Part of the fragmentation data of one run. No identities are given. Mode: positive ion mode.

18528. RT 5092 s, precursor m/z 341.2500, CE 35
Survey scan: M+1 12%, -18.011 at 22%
323.2928|100, 305.3626|4

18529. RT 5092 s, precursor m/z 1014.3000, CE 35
995.6587|100, 770.7402|42
921.1951|40, 951.1595|38
768.3075|34, 878.2484|32
846.7714|29, 727.4031|29
568.4045|28, 872.5813|26
939.1416|26, 873.8444|24
866.7905|22, 683.3055|22
717.8459|21, 772.5654|20
986.5217|19, 834.4042|17
928.6259|17, 730.4675|17
997.7764|16, 599.8853|14

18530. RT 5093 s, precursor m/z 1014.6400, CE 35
870.6119|100, 630.6787|93
730.2941|74, 761.5449|74
996.2538|64, 794.4640|59
661.4679|53, 767.0935|51
827.5006|46, 900.8761|38
710.7400|34, 883.2462|30
542.0217|29, 813.2454|24
884.4744|21, 741.3202|19

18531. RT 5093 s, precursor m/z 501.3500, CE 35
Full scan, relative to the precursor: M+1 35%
370.2260|100, 483.4011|5
342.2844|5

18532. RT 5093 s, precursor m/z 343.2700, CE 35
325.3415|100, 307.3623|11
268.2569|6, 301.1919|5
324.2586|4, 297.1982|4

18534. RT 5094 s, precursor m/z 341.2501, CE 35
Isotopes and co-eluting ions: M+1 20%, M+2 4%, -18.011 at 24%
323.3262|100, 247.2649|10
231.1202|7, 305.3181|6
135.1426|5

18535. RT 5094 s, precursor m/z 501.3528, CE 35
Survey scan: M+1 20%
370.2737|100, 483.3529|7
482.4777|5

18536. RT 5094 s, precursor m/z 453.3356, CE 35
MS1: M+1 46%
435.3975|100, 417.3437|18

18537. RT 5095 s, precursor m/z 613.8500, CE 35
596.1649|100, 561.8255|35
327.1763|32, 387.2849|20
572.5374|19, 574.6134|18
397.3902|17, 604.3155|14
553.6027|13, 418.2350|11
598.4642|9, 465.1760|9
543.0508|9, 578.4053|9
547.3288|8, 549.3238|8
563.0571|8, 554.6576|7
299.9735|7, 567.4280|7
352.9799|7, 507.3719|7

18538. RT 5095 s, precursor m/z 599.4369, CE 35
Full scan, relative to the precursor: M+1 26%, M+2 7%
582.3115|100, 413.4227|35
469.4137|29, 584.4422|13
397.2069|9, 550.3419|9
578.4747|8, 583.2003|8
412.1937|7, 530.5299|7
478.9988|6, 239.0165|6
373.0475|5, 384.1530|5
533.1895|5, 356.3384|4
415.3107|4, 344.0532|4

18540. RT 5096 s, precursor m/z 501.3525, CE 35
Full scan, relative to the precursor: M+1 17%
370.2382|100, 483.3847|5

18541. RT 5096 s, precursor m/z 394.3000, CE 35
376.3298|100, 341.2460|50
295.3614|30, 345.0309|30
351.4007|26, 324.2871|20
327.3020|19, 385.7455|19
366.2308|17, 356.4139|15
359.0012|11, 186.8466|11
226.9253|10, 270.8866|8
225.0889|8, 133.9362|7
311.0425|6, 151.0635|6
261.3259|6, 146.9617|5
358.0516|4

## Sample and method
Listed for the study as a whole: food metagenome, blank sample
Instrument: LTQ-FT (Thermo Fisher Scientific)
Run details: organism: food metagenome; food: Natto
Project: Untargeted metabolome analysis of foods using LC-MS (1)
